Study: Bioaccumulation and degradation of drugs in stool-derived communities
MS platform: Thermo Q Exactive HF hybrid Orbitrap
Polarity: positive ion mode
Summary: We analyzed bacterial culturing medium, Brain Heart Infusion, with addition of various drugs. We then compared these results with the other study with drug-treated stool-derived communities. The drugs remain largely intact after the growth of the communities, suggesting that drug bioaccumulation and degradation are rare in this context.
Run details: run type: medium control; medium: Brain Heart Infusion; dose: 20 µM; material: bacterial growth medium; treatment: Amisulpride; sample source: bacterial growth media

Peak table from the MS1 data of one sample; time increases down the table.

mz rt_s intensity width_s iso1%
159.113 126 1.1e6 3 -
154.098 126 6.8e5 1 -
280.166 126 5.0e5 2 -
254.150 126 3.4e5 2 -
269.088 127 4.4e6 3 12
564.351 127 2.5e6 2 28
213.087 127 1.2e6 3 -
215.139 127 1.1e6 3 -
739.414 127 8.5e5 2 -
247.129 127 8.4e5 4 -
207.124 127 6.8e5 5 -
301.223 127 6.5e5 2 -
465.248 127 6.2e5 2 -
267.134 127 4.4e5 5 -
215.085 127 3.8e5 2 -
407.239 127 3.8e6 3 19
110.072 127 2.8e6 2 -
503.200 127 2.6e6 2 19
443.250 127 1.8e6 2 -
256.202 127 1.5e6 2 -
576.350 127 1.3e6 2 -
449.274 127 1.1e6 3 -
271.165 127 1.1e6 4 -
185.092 127 6.0e5 4 -
214.155 127 4.8e5 4 -
134.118 127 4.8e5 4 -
162.103 127 3.7e5 3 -
81.046 127 3.4e5 3 -
562.335 128 1.7e6 2 25
234.113 128 1.6e6 2 -
226.118 128 5.4e5 2 -
249.160 128 4.9e5 3 -
154.074 128 3.8e5 5 -
149.023 128 3.4e5 15 -
140.090 128 3.8e6 1 -
238.192 128 2.9e6 2 15
649.332 128 1.3e6 4 41
150.078 128 1.2e6 2 -
282.193 128 1.2e6 2 -
673.320 128 1.1e6 3 -
287.171 128 1.1e6 2 -
447.260 128 8.3e5 8 -
314.179 128 7.0e5 4 36
233.103 128 6.0e5 2 -
512.344 128 5.5e5 2 -
234.106 128 5.0e5 2 -
482.298 128 4.5e5 4 -
69.706 128 4.2e5 4 -
665.306 128 4.1e5 3 -
683.361 128 4.0e5 2 -
156.835 128 3.8e5 3 -
357.229 128 4.2e6 2 22
195.161 128 3.7e6 2 -
83.050 128 3.3e6 2 -
169.097 128 2.7e6 3 -
344.182 128 1.6e6 2 -
207.113 128 1.1e6 2 -
790.413 128 1.1e6 6 -
350.207 128 9.1e5 2 -
694.414 128 8.8e5 2 -
137.071 128 8.7e5 2 -
271.189 128 7.9e5 3 -
67.547 128 7.8e5 2 -
431.232 128 7.1e5 5 -
544.314 128 7.0e5 2 -
69.705 128 6.5e5 4 -
386.276 128 6.4e5 5 -
67.548 128 5.9e5 2 -
159.092 128 5.7e5 2 -
282.181 128 5.1e5 2 -
304.177 129 4.3e6 2 12
324.146 129 3.3e6 2 -
224.176 129 2.6e6 2 -
297.127 129 2.1e6 2 -
528.249 129 1.5e6 2 -
754.450 129 8.9e5 2 -
273.145 129 7.3e5 2 -
196.116 129 6.3e5 6 -
176.082 129 4.9e5 2 -
394.233 129 4.2e5 4 -
685.365 129 3.7e5 2 -
183.113 129 2.0e6 2 -
680.398 129 6.1e5 3 -
118.098 129 5.7e5 2 -
297.181 129 3.5e5 3 -
293.172 130 3.3e6 2 -
294.167 130 1.7e6 2 -
242.113 130 1.4e6 4 -
202.155 130 1.0e6 3 -
479.287 130 8.3e5 2 -
217.154 130 8.3e5 2 -
214.107 130 7.5e5 3 -
346.161 130 7.1e5 2 -
484.313 130 4.8e5 2 -
253.118 130 4.2e5 5 -
157.134 130 3.7e5 3 -
229.097 130 4.7e6 3 15
725.398 130 3.6e6 2 37
235.056 130 2.5e6 1 -
257.101 130 2.3e6 2 -
335.044 130 1.3e6 2 -
76.076 130 1.2e6 3 -
117.102 130 1.1e6 2 -
550.335 130 1.1e6 2 -
513.269 130 1.0e6 2 -
273.075 130 9.5e5 2 -
549.340 130 9.1e5 3 -
673.404 130 8.5e5 2 -
582.397 130 5.5e5 2 -
497.345 130 5.5e5 3 -
529.243 130 5.2e5 2 -
271.140 130 5.2e5 4 -
546.327 130 4.4e5 1 -
791.416 130 4.4e5 6 -
560.283 130 3.6e5 3 -
326.207 130 3.4e5 3 -
524.344 130 3.2e6 3 27
229.155 130 1.4e6 4 -
126.066 130 1.1e6 3 -
374.276 130 9.2e5 3 -
158.097 130 8.4e5 2 -
421.242 130 3.8e5 2 -
386.168 131 2.7e6 2 -
631.320 131 2.5e6 2 34
581.366 131 1.8e6 2 30
657.397 131 1.5e6 2 43
173.128 131 1.3e6 3 -
326.171 131 1.1e6 7 -
433.245 131 9.7e5 3 -
399.260 131 9.5e5 6 29
422.240 131 9.0e5 3 -
732.465 131 5.3e5 3 -
401.276 131 5.2e5 4 -
477.271 131 5.1e5 5 -
170.081 131 4.9e5 3 -
616.382 131 4.5e5 2 -
220.108 131 3.6e5 5 -
267.116 131 3.5e5 3 -
362.208 131 4.8e6 3 20
393.236 131 3.3e6 2 -
276.171 131 3.2e6 2 -
360.195 131 2.6e6 8 20
221.103 131 2.6e6 3 -
638.387 131 1.8e6 2 -
104.107 131 1.3e6 6 -
282.156 131 1.1e6 3 -
225.160 131 9.8e5 3 -
305.150 131 9.6e5 2 -
602.366 131 9.1e5 3 -
315.192 131 9.1e5 2 -
413.276 131 8.8e5 5 21
253.155 131 7.1e5 4 -
60.546 131 4.6e5 3 -
436.219 131 4.4e5 2 -
498.328 131 4.2e5 3 -
243.183 131 3.8e5 5 -
339.166 131 3.8e5 3 -
314.150 131 3.7e5 3 -
60.547 131 3.7e5 3 -
207.088 132 3.6e6 2 -
229.064 132 3.2e6 3 -
303.106 132 2.5e6 2 -
548.258 132 1.3e6 2 -
259.165 132 9.7e5 2 -
210.160 132 8.6e5 2 -
181.072 132 7.2e5 2 -
399.273 132 6.8e5 2 -
419.190 132 6.5e5 2 -
321.145 132 6.4e5 2 -
618.361 132 5.8e5 2 -
228.069 132 4.9e5 2 -
219.124 132 4.6e5 2 -
170.092 132 4.5e5 2 -
289.224 132 3.5e5 2 -
317.171 132 3.4e5 2 -
213.123 132 3.9e6 3 12
251.114 132 3.3e6 2 -
455.262 132 3.1e6 2 20
115.087 132 3.0e6 2 -
153.054 132 2.3e6 2 -
185.129 132 2.3e6 3 12
376.160 132 1.6e6 2 -
258.109 132 1.5e6 2 -
461.334 132 1.3e6 2 -
268.104 132 1.3e6 2 -
225.087 132 1.3e6 2 -
181.097 132 1.2e6 4 -
88.076 132 1.1e6 3 -
378.166 132 1.1e6 2 -
236.176 132 1.1e6 2 -
547.298 132 9.0e5 2 20
355.162 132 8.7e5 2 -
428.251 132 8.2e5 3 -
302.171 132 7.5e5 3 -
182.081 132 7.3e5 5 -
351.202 132 6.5e5 2 -
441.223 132 6.5e5 4 -
358.208 132 6.3e5 2 -
414.235 132 6.1e5 2 -
210.111 132 6.1e5 3 -
